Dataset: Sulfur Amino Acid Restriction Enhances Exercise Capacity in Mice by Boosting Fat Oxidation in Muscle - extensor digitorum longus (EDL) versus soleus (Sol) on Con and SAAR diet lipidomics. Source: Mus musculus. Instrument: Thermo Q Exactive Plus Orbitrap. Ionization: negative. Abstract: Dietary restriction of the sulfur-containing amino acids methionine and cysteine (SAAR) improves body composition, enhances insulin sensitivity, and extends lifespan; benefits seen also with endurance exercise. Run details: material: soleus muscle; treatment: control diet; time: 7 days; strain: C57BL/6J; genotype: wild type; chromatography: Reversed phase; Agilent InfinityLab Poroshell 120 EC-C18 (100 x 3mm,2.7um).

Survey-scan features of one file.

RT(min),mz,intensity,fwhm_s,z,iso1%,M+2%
5.57,221.025,6.2e5,25,-,-,-
5.57,595.298,6.1e5,60,-,-,-
5.57,409.164,3.4e5,20,-,-,-
5.57,467.206,3.1e5,38,-,-,-
5.57,455.169,2.0e5,11,-,-,-
5.57,250.015,1.4e5,20,-,-,-
5.59,419.193,3.1e5,20,-,-,-
5.59,465.235,2.6e5,23,-,-,-
5.59,393.214,2.2e5,20,-,-,-
5.59,263.994,1.9e5,16,-,-,-
5.59,435.187,1.8e5,18,-,-,-
5.59,743.371,1.6e5,32,-,-,-
5.62,431.229,6.5e5,71,1,23,-
5.62,341.109,4.9e5,59,-,-,-
5.62,451.220,3.4e5,21,-,-,-
5.62,669.335,3.3e5,55,-,-,-
5.62,510.264,3.0e5,21,-,-,-
5.62,221.852,1.7e5,27,-,-,-
5.64,525.291,1.3e5,25,-,-,-
5.64,217.850,1.2e5,14,-,-,-
5.66,505.230,3.3e5,64,-,-,-
5.66,539.271,3.1e5,20,-,-,-
5.69,221.843,9.6e5,42,-,-,-
5.69,201.802,7.8e5,81,-,-,-
5.69,329.176,4.4e5,20,-,-,-
5.69,491.214,2.0e5,27,-,-,-
5.69,389.197,1.5e5,21,-,-,-
5.69,377.183,1.1e5,24,-,-,-
5.71,435.224,8.8e5,32,1,25,-
5.71,471.201,7.0e5,27,-,-,-
5.71,545.237,4.8e5,21,-,-,-
5.71,498.220,2.8e5,24,-,-,-
5.71,251.097,1.3e5,11,-,-,-
5.71,439.174,1.2e5,10,-,-,-
5.71,479.251,1.1e5,10,-,-,-
5.73,505.266,8.4e5,59,1,27,-
5.73,451.256,2.8e5,34,-,-,-
5.73,299.829,1.2e5,14,-,-,-
5.73,483.183,1.1e5,11,-,-,-
5.78,541.243,4.1e5,60,-,-,-
5.78,303.182,2.3e5,27,-,-,-
5.78,375.203,1.4e5,42,-,-,-
5.80,377.218,3.0e5,27,-,-,-
5.83,421.172,7.5e5,17,1,18,-
5.83,651.324,5.8e5,69,-,-,-
5.83,725.361,3.7e5,49,1,38,-
5.83,379.177,1.0e5,18,-,-,-
5.85,361.224,1.6e5,38,-,-,-
5.87,489.271,4.3e5,80,1,28,-
5.87,727.376,3.3e5,48,1,50,-
5.87,535.241,3.0e5,50,-,-,-
5.87,579.267,2.5e5,78,-,-,-
5.87,397.128,2.3e5,17,-,-,-
5.87,475.220,2.3e5,44,-,-,-
5.87,415.198,1.9e5,49,-,-,-
5.87,431.193,1.8e5,35,-,-,-
5.87,427.198,1.2e5,17,-,-,-
5.87,497.216,1.1e5,22,-,-,-
5.87,245.140,1.1e5,13,-,-,-
5.90,461.240,7.9e5,62,-,-,-
5.90,459.224,2.6e5,78,-,-,-
5.90,385.188,1.4e5,39,-,-,-
5.92,417.214,5.1e5,42,-,-,-
5.92,361.166,1.1e5,13,-,-,-
5.92,536.237,1.1e5,15,-,-,-
5.94,801.413,1.8e5,36,-,-,-
5.97,577.287,8.0e5,60,-,-,-
5.97,445.209,3.4e5,41,-,-,-
5.97,389.182,2.6e5,41,-,-,-
5.99,329.140,2.9e5,20,-,-,-
5.99,436.206,2.6e5,35,-,-,-
5.99,429.214,2.6e5,73,-,-,-
5.99,337.166,1.6e5,41,-,-,-
5.99,534.300,1.3e5,28,-,-,-
5.99,509.297,1.3e5,25,-,-,-
5.99,676.304,1.2e5,20,-,-,-
5.99,571.275,1.1e5,18,-,-,-
6.01,293.140,1.2e5,11,-,-,-
6.01,682.104,1.2e5,8,-,-,-
6.04,564.311,1.4e5,34,-,-,-
6.04,397.187,1.2e5,37,-,-,-
6.06,453.190,8.6e5,22,1,24,32
6.06,249.113,2.3e5,85,-,-,-
6.06,480.209,2.0e5,21,-,-,-
6.06,287.129,1.9e5,21,-,-,-
6.06,638.348,1.5e5,28,-,-,-
6.06,513.248,1.4e5,6,-,-,-
6.06,255.088,1.4e5,6,-,-,-
6.06,405.015,1.3e5,6,-,-,-
6.08,503.250,6.5e5,55,-,-,-
6.08,538.252,2.6e5,36,-,-,-
6.08,523.239,2.4e5,15,-,-,-
6.08,273.171,2.1e5,59,-,-,-
6.08,495.243,1.9e5,21,-,-,-
6.08,419.266,1.6e5,18,-,-,-
6.08,520.285,1.6e5,21,-,-,-
6.08,349.166,1.3e5,13,-,-,-
6.08,671.350,1.3e5,11,-,-,-
6.08,559.312,1.3e5,18,-,-,-
6.11,521.261,9.0e5,53,1,26,-
